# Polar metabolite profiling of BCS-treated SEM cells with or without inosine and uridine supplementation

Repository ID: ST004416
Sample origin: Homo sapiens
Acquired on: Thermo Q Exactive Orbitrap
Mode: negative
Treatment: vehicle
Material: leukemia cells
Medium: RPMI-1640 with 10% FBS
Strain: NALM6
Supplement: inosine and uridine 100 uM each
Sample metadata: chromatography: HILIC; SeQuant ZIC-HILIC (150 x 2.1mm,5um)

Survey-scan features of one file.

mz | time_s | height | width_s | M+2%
206.031 | 390 | 5.8e6 | 18 | -
406.043 | 390 | 4.5e6 | 22 | -
505.064 | 394 | 1.9e6 | 18 | -
181.993 | 399 | 2.7e6 | 35 | -
99.009 | 400 | 2.7e6 | 16 | -
87.009 | 404 | 2.0e6 | 10 | -
138.987 | 407 | 9.2e6 | 20 | -
130.016 | 407 | 7.9e6 | 28 | -
87.009 | 408 | 2.2e6 | 28 | -
395.063 | 409 | 2.1e6 | 9 | -
88.004 | 411 | 1.9e6 | 12 | -
103.004 | 413 | 1.7e7 | 5 | -
195.052 | 414 | 1.0e7 | 16 | 2
339.074 | 414 | 4.7e6 | 10 | 3
367.069 | 414 | 4.6e6 | 12 | -
245.043 | 415 | 4.1e6 | 14 | -
99.009 | 415 | 2.0e6 | 24 | -
309.063 | 417 | 9.1e6 | 16 | -
336.061 | 417 | 2.4e6 | 18 | -
279.053 | 419 | 6.2e7 | 18 | 2
165.041 | 419 | 3.2e7 | 16 | 1
136.034 | 419 | 1.2e7 | 6 | -
337.058 | 419 | 9.6e6 | 20 | -
308.066 | 419 | 2.2e6 | 15 | -
103.004 | 420 | 6.9e7 | 7 | 1
320.998 | 420 | 4.9e6 | 14 | 13
135.031 | 421 | 2.7e8 | 16 | 1
278.056 | 421 | 1.6e7 | 18 | -
355.052 | 421 | 3.8e6 | 24 | -
75.009 | 421 | 2.8e6 | 18 | -
117.021 | 421 | 1.9e6 | 10 | -
163.026 | 422 | 2.7e8 | 18 | 1
327.057 | 422 | 8.1e6 | 14 | -
309.052 | 422 | 2.5e6 | 16 | -
369.013 | 422 | 2.2e6 | 17 | -
136.034 | 423 | 1.2e7 | 14 | -
341.018 | 423 | 2.4e6 | 16 | -
349.039 | 423 | 2.0e6 | 15 | -
173.010 | 424 | 1.5e7 | 25 | 2
307.048 | 426 | 1.0e8 | 23 | -
335.043 | 426 | 1.0e8 | 25 | 3
306.051 | 426 | 2.6e7 | 23 | -
334.046 | 426 | 2.5e7 | 24 | -
263.058 | 426 | 2.3e6 | 24 | -
145.015 | 427 | 4.0e6 | 14 | -
174.042 | 432 | 4.2e6 | 33 | -
190.037 | 434 | 8.8e6 | 62 | -
94.981 | 434 | 3.1e6 | 58 | -
365.993 | 436 | 1.6e7 | 20 | 4
115.005 | 437 | 3.9e6 | 6 | -
381.048 | 438 | 2.9e6 | 30 | -
309.046 | 439 | 8.2e6 | 30 | -
144.008 | 441 | 2.6e6 | 28 | -
99.009 | 442 | 2.4e6 | 6 | -
351.038 | 444 | 2.5e6 | 17 | -
147.020 | 445 | 3.4e6 | 9 | -
317.032 | 445 | 2.0e6 | 23 | -
145.008 | 446 | 2.7e6 | 28 | -
318.096 | 446 | 2.6e6 | 14 | -
362.041 | 446 | 2.1e6 | 38 | -
129.021 | 447 | 1.2e7 | 24 | -
363.038 | 447 | 7.9e6 | 38 | -
171.008 | 449 | 4.0e6 | 15 | -
71.014 | 449 | 2.7e6 | 17 | -
87.009 | 451 | 6.4e6 | 20 | -
130.052 | 451 | 2.0e6 | 17 | -
146.019 | 452 | 3.5e7 | 10 | -
345.027 | 452 | 2.0e6 | 23 | -
129.021 | 453 | 1.3e7 | 6 | -
144.969 | 453 | 2.0e6 | 8 | -
291.036 | 457 | 1.7e7 | 14 | 2
87.009 | 457 | 8.0e6 | 6 | -
242.080 | 458 | 7.9e6 | 17 | -
292.072 | 458 | 7.8e6 | 18 | 39
99.009 | 458 | 4.1e6 | 16 | -
145.015 | 459 | 9.6e8 | 19 | 1
180.992 | 460 | 1.0e7 | 18 | -
337.041 | 460 | 5.3e6 | 22 | -
71.014 | 460 | 4.6e6 | 11 | -
182.989 | 460 | 3.4e6 | 18 | -
145.010 | 462 | 6.2e6 | 18 | -
319.048 | 462 | 2.6e6 | 41 | -
146.019 | 464 | 4.7e7 | 8 | -
129.021 | 464 | 2.5e7 | 10 | -
71.014 | 464 | 4.4e6 | 10 | -
231.051 | 464 | 4.2e6 | 14 | -
161.010 | 464 | 2.8e6 | 37 | -
226.013 | 464 | 2.1e6 | 28 | -
115.005 | 465 | 3.2e7 | 21 | -
144.970 | 465 | 2.2e6 | 15 | -
165.041 | 466 | 2.1e8 | 10 | 1
337.058 | 466 | 8.1e6 | 20 | -
309.063 | 466 | 7.3e6 | 13 | 72
391.032 | 466 | 5.2e6 | 28 | -
195.052 | 466 | 5.0e6 | 10 | -
214.997 | 466 | 3.1e6 | 19 | -
175.015 | 466 | 2.2e6 | 11 | -
160.993 | 466 | 2.1e6 | 15 | -
339.074 | 467 | 2.5e7 | 10 | 19
143.000 | 467 | 1.6e7 | 13 | -
365.053 | 467 | 1.4e7 | 14 | -
208.986 | 467 | 7.3e6 | 16 | 37
99.009 | 467 | 5.8e6 | 9 | -
323.062 | 467 | 4.0e6 | 26 | -
364.057 | 467 | 3.4e6 | 15 | -
383.047 | 467 | 2.4e6 | 14 | -
336.062 | 467 | 2.1e6 | 18 | -
226.997 | 468 | 4.4e7 | 14 | 33
147.031 | 468 | 9.0e6 | 90 | -
96.970 | 468 | 6.0e6 | 28 | -
338.078 | 468 | 5.8e6 | 10 | -
175.032 | 468 | 3.5e6 | 15 | -
98.967 | 468 | 2.0e6 | 31 | -
349.058 | 469 | 5.8e6 | 23 | -
339.057 | 472 | 4.9e6 | 29 | -
265.056 | 473 | 5.2e6 | 15 | -
331.072 | 474 | 2.4e6 | 40 | -
88.040 | 474 | 2.2e6 | 20 | -
168.014 | 475 | 3.6e6 | 11 | -
96.970 | 478 | 3.6e6 | 7 | -
124.009 | 480 | 5.2e6 | 3 | -
435.078 | 480 | 3.5e6 | 14 | -
662.103 | 480 | 2.5e6 | 10 | -
151.005 | 481 | 2.7e6 | 9 | -
145.063 | 482 | 7.2e6 | 9 | -
169.015 | 482 | 5.0e6 | 10 | -
245.030 | 483 | 7.2e6 | 13 | -
249.025 | 483 | 3.5e6 | 47 | -
347.043 | 483 | 3.4e6 | 10 | 16
375.037 | 484 | 1.4e7 | 9 | -
393.048 | 484 | 2.9e6 | 10 | -
607.938 | 485 | 1.9e6 | 14 | -
176.029 | 487 | 2.2e8 | 5 | -
87.009 | 488 | 2.4e7 | 6 | -
126.004 | 488 | 3.7e6 | 15 | -
124.009 | 489 | 7.9e7 | 14 | -
119.036 | 489 | 4.1e6 | 13 | -
175.050 | 489 | 3.3e6 | 31 | -
249.022 | 489 | 2.9e6 | 9 | -
300.039 | 490 | 3.6e7 | 15 | 5
174.018 | 490 | 1.3e7 | 38 | -
174.963 | 490 | 1.2e7 | 13 | -
353.992 | 490 | 2.1e6 | 14 | -
101.025 | 491 | 5.5e6 | 50 | -
143.000 | 491 | 5.1e6 | 29 | -
175.008 | 491 | 4.4e6 | 22 | -
176.029 | 492 | 3.6e8 | 6 | -
175.013 | 492 | 8.9e6 | 14 | -
175.040 | 492 | 8.5e6 | 13 | -
175.090 | 492 | 5.1e6 | 9 | -
86.001 | 492 | 4.4e6 | 9 | -
125.012 | 492 | 2.5e6 | 13 | -
85.029 | 493 | 4.1e6 | 37 | -
322.021 | 493 | 3.3e6 | 18 | -
83.014 | 495 | 2.2e6 | 50 | -
131.036 | 496 | 2.2e6 | 22 | -
175.026 | 497 | 5.5e9 | 34 | -
115.005 | 497 | 1.2e8 | 34 | -
87.009 | 497 | 3.6e7 | 31 | -
176.136 | 497 | 2.1e6 | 11 | -
173.926 | 497 | 2.1e6 | 10 | -
358.046 | 498 | 1.3e7 | 40 | -
211.002 | 498 | 4.5e6 | 32 | -
359.043 | 499 | 5.0e7 | 41 | -
373.039 | 499 | 9.4e6 | 37 | -
112.989 | 499 | 4.5e6 | 48 | -
257.981 | 499 | 3.3e6 | 10 | -
155.000 | 499 | 3.2e6 | 15 | -
176.029 | 500 | 3.8e8 | 25 | -
375.003 | 500 | 3.0e6 | 17 | -
169.993 | 500 | 2.9e6 | 71 | -
174.967 | 501 | 7.9e6 | 7 | -
213.982 | 501 | 7.9e6 | 62 | -
71.014 | 501 | 6.0e6 | 18 | -
99.009 | 501 | 5.3e6 | 55 | -
175.091 | 501 | 4.7e6 | 7 | -
351.057 | 503 | 1.6e8 | 32 | -
86.001 | 504 | 4.3e6 | 7 | -
175.054 | 504 | 3.0e6 | 13 | -
178.033 | 505 | 5.7e6 | 29 | -
253.002 | 505 | 2.7e6 | 29 | -
175.018 | 506 | 4.3e7 | 28 | -
113.026 | 506 | 8.8e6 | 36 | -
352.060 | 508 | 2.2e7 | 32 | -
174.963 | 508 | 1.4e7 | 5 | -
116.008 | 508 | 6.0e6 | 32 | -
535.126 | 509 | 3.0e6 | 13 | -
176.022 | 509 | 3.0e6 | 23 | -
175.020 | 511 | 1.2e8 | 3 | -
127.005 | 511 | 1.7e7 | 34 | -
197.983 | 511 | 2.3e6 | 21 | -
146.047 | 512 | 2.2e7 | 5 | -
534.122 | 513 | 1.6e7 | 14 | -
157.015 | 513 | 2.0e6 | 48 | -
175.032 | 514 | 8.0e7 | 7 | -
175.034 | 514 | 4.0e7 | 10 | -
175.037 | 514 | 1.7e7 | 15 | -
146.047 | 515 | 2.7e7 | 11 | -
129.021 | 515 | 1.5e7 | 34 | -
86.001 | 515 | 3.0e6 | 7 | -
155.000 | 516 | 4.3e6 | 41 | -
197.987 | 517 | 5.0e7 | 59 | -
390.081 | 517 | 5.2e6 | 10 | -
111.010 | 517 | 4.4e6 | 50 | -
182.010 | 517 | 2.8e6 | 167 | -
305.051 | 517 | 2.1e6 | 34 | -
175.000 | 517 | 2.1e6 | 6 | -
229.977 | 517 | 2.1e6 | 23 | -
408.059 | 519 | 3.7e6 | 11 | -
406.009 | 519 | 3.6e6 | 14 | -
321.046 | 519 | 2.7e6 | 19 | -
175.020 | 520 | 6.5e7 | 5 | -
277.056 | 520 | 8.5e6 | 32 | -
128.037 | 521 | 5.9e6 | 36 | -
214.049 | 521 | 3.9e6 | 15 | -
199.983 | 521 | 2.2e6 | 48 | -
573.031 | 522 | 2.3e6 | 11 | -
174.964 | 523 | 4.1e6 | 18 | -
506.058 | 524 | 1.2e7 | 13 | 10
138.021 | 524 | 2.8e6 | 21 | -
503.054 | 525 | 3.7e7 | 13 | 9
175.086 | 525 | 2.8e6 | 15 | -
153.998 | 527 | 2.5e7 | 16 | -
304.061 | 527 | 1.4e7 | 13 | -
307.065 | 527 | 4.1e6 | 14 | -
347.038 | 529 | 6.0e6 | 13 | 13
171.008 | 530 | 6.8e6 | 14 | -
435.078 | 532 | 1.1e7 | 15 | -
145.015 | 532 | 5.1e6 | 6 | -
89.024 | 532 | 2.3e6 | 22 | -
75.009 | 534 | 8.7e6 | 9 | -
461.074 | 536 | 2.2e6 | 28 | -
436.081 | 536 | 2.0e6 | 17 | -
375.037 | 537 | 2.3e7 | 29 | -
75.009 | 537 | 7.4e6 | 13 | -
374.041 | 537 | 6.3e6 | 28 | -
319.031 | 538 | 2.6e6 | 14 | -
392.052 | 542 | 3.3e6 | 21 | -
393.048 | 543 | 1.4e7 | 20 | 4
426.022 | 543 | 3.0e6 | 21 | -
376.041 | 543 | 3.0e6 | 28 | -
111.010 | 544 | 5.3e6 | 13 | -
302.533 | 546 | 3.8e6 | 13 | -
606.074 | 547 | 2.2e7 | 15 | 6
339.057 | 547 | 7.8e6 | 16 | 4
89.024 | 548 | 2.9e6 | 10 | -
117.021 | 550 | 4.1e6 | 15 | -
94.981 | 550 | 3.7e6 | 59 | -
367.052 | 551 | 3.0e7 | 48 | -
87.009 | 551 | 2.6e7 | 9 | -
385.062 | 551 | 2.1e7 | 28 | 4
99.009 | 551 | 7.6e6 | 12 | -
381.048 | 551 | 2.4e6 | 22 | -
426.955 | 552 | 8.7e6 | 24 | 9
101.025 | 552 | 6.9e6 | 13 | -
83.014 | 552 | 2.6e6 | 9 | -
361.018 | 552 | 2.0e6 | 15 | -
85.029 | 555 | 6.6e6 | 10 | -
145.015 | 558 | 5.5e6 | 6 | -
409.043 | 559 | 6.4e7 | 23 | 3
209.031 | 559 | 6.0e7 | 22 | 2
427.054 | 559 | 4.3e7 | 23 | 4
391.032 | 559 | 2.8e7 | 26 | 3
401.057 | 559 | 2.6e7 | 18 | -
419.068 | 559 | 2.0e7 | 17 | -
165.041 | 559 | 1.3e7 | 26 | 2
101.025 | 559 | 9.4e6 | 7 | -
83.014 | 559 | 3.9e6 | 7 | -
71.014 | 559 | 3.0e6 | 15 | -
425.003 | 559 | 2.2e6 | 21 | -
191.021 | 560 | 1.6e8 | 24 | 1
147.031 | 560 | 1.3e8 | 24 | -
87.009 | 560 | 4.2e7 | 12 | -
408.047 | 560 | 1.6e7 | 23 | -
383.047 | 560 | 1.6e7 | 20 | -
390.036 | 560 | 7.1e6 | 25 | -
341.073 | 560 | 4.2e6 | 32 | -
129.021 | 561 | 1.1e8 | 23 | 1
111.010 | 561 | 1.9e7 | 28 | 1
426.057 | 561 | 1.1e7 | 24 | -
127.005 | 561 | 3.1e6 | 5 | -
105.020 | 562 | 2.9e6 | 6 | -
420.071 | 562 | 2.8e6 | 18 | 12
99.009 | 563 | 1.3e7 | 14 | -
101.025 | 563 | 1.1e7 | 18 | -
127.005 | 567 | 3.1e6 | 5 | -
207.015 | 569 | 3.0e7 | 15 | 2
163.026 | 569 | 2.9e7 | 16 | -
407.027 | 569 | 1.9e7 | 21 | -
75.009 | 569 | 1.8e7 | 16 | -
277.943 | 569 | 1.7e7 | 17 | 10
145.016 | 569 | 8.7e6 | 22 | -
406.031 | 569 | 4.9e6 | 20 | -
425.038 | 570 | 2.2e7 | 21 | -
424.041 | 570 | 5.3e6 | 22 | -
127.005 | 570 | 3.2e6 | 16 | -
135.031 | 573 | 1.1e7 | 37 | -
333.059 | 578 | 1.9e6 | 14 | -
135.031 | 584 | 1.3e7 | 12 | -
111.010 | 584 | 5.8e6 | 10 | -
395.027 | 587 | 7.0e6 | 14 | -
94.981 | 587 | 3.9e6 | 15 | -
96.970 | 587 | 3.2e6 | 16 | -
177.005 | 587 | 2.4e6 | 15 | -
394.031 | 587 | 2.0e6 | 13 | -
333.027 | 588 | 6.4e6 | 12 | 3
351.038 | 588 | 6.3e6 | 12 | 3
377.017 | 588 | 5.7e6 | 14 | -
319.011 | 588 | 5.2e6 | 9 | -
275.021 | 588 | 3.5e6 | 9 | -
127.005 | 588 | 2.5e6 | 60 | -
133.016 | 589 | 7.7e7 | 12 | 1
105.020 | 589 | 1.0e7 | 16 | 1
115.005 | 589 | 8.5e6 | 13 | -
349.022 | 589 | 8.1e6 | 15 | -
363.001 | 589 | 2.1e6 | 10 | 5
348.026 | 589 | 2.0e6 | 15 | -
179.057 | 590 | 1.5e7 | 15 | 1
168.992 | 592 | 3.2e6 | 10 | -
393.012 | 596 | 9.9e6 | 16 | 3
111.010 | 596 | 5.1e6 | 14 | -
170.995 | 596 | 3.4e6 | 10 | -
392.016 | 596 | 2.5e6 | 16 | -
99.009 | 598 | 2.5e6 | 14 | -
117.021 | 601 | 1.9e6 | 5 | -
135.074 | 603 | 2.0e6 | 17 | -
423.022 | 604 | 2.5e8 | 39 | 3
422.026 | 604 | 6.2e7 | 38 | -
129.021 | 604 | 8.3e6 | 14 | -
135.025 | 604 | 3.8e6 | 6 | -
437.018 | 604 | 3.0e6 | 17 | -
89.024 | 604 | 2.4e6 | 59 | -
135.031 | 606 | 5.3e8 | 22 | 1
207.015 | 606 | 1.2e8 | 20 | 2
75.009 | 606 | 4.7e6 | 23 | -
117.021 | 607 | 2.3e6 | 17 | -
647.005 | 607 | 2.0e6 | 13 | -
565.048 | 609 | 7.8e6 | 16 | 5
415.037 | 609 | 5.1e6 | 19 | -
135.035 | 609 | 3.1e6 | 14 | -
438.982 | 609 | 2.0e6 | 16 | -
94.981 | 610 | 4.0e6 | 31 | -
456.993 | 610 | 4.0e6 | 24 | -
735.982 | 613 | 4.5e6 | 17 | 24
426.020 | 613 | 3.0e6 | 15 | -
505.988 | 614 | 3.2e7 | 19 | 4
527.957 | 614 | 8.4e6 | 20 | 16
263.475 | 617 | 7.1e6 | 19 | -
129.021 | 617 | 5.4e6 | 19 | -
380.064 | 617 | 2.8e6 | 20 | -
378.036 | 619 | 3.3e6 | 29 | -
379.032 | 621 | 1.4e7 | 29 | 3
363.038 | 621 | 9.6e6 | 27 | -
362.041 | 626 | 2.4e6 | 26 | -
94.981 | 632 | 4.3e6 | 9 | -
119.000 | 639 | 8.1e6 | 15 | -
94.981 | 639 | 4.0e6 | 9 | -
334.010 | 639 | 2.0e6 | 14 | -
335.006 | 640 | 7.6e6 | 15 | 3
136.034 | 644 | 6.0e6 | 18 | -
335.043 | 648 | 7.9e6 | 18 | 2
425.038 | 653 | 1.6e7 | 12 | 2
267.036 | 653 | 3.6e6 | 15 | 3
424.041 | 654 | 3.8e6 | 13 | -
88.988 | 655 | 1.9e7 | 5 | -
209.031 | 655 | 1.2e7 | 16 | 2
165.041 | 656 | 1.9e7 | 16 | 1
427.054 | 656 | 3.1e6 | 11 | 5
88.988 | 658 | 4.5e7 | 5 | -
129.021 | 658 | 3.3e6 | 5 | -
304.996 | 660 | 1.1e7 | 13 | 2
307.011 | 661 | 9.3e6 | 13 | 3
303.999 | 661 | 3.0e6 | 12 | -
306.015 | 661 | 2.2e6 | 14 | -
88.988 | 662 | 6.8e7 | 6 | 1
220.940 | 663 | 1.2e7 | 14 | 4
298.917 | 665 | 4.5e6 | 12 | -
148.956 | 665 | 3.1e6 | 14 | 4
94.981 | 670 | 3.6e6 | 5 | -
96.960 | 673 | 3.2e6 | 8 | -
205.000 | 674 | 5.3e6 | 16 | 2
409.043 | 678 | 7.6e6 | 27 | -
408.047 | 678 | 1.9e6 | 28 | -
96.960 | 679 | 4.4e6 | 8 | -
94.981 | 679 | 3.9e6 | 9 | -
391.032 | 683 | 5.5e6 | 27 | 4
482.961 | 685 | 1.5e7 | 16 | 3
504.930 | 685 | 4.5e6 | 15 | 15
94.981 | 686 | 3.7e6 | 18 | -
251.962 | 686 | 2.9e6 | 15 | -
216.015 | 686 | 1.9e6 | 24 | -
191.021 | 687 | 4.6e7 | 21 | 1
154.016 | 687 | 6.0e6 | 25 | -
111.010 | 687 | 4.0e6 | 22 | -
173.010 | 689 | 3.7e6 | 11 | -
423.022 | 690 | 3.5e6 | 5 | -
338.989 | 695 | 2.6e6 | 22 | -
362.041 | 699 | 2.8e6 | 26 | -
363.038 | 700 | 1.1e7 | 27 | -
423.022 | 701 | 2.1e6 | 5 | -
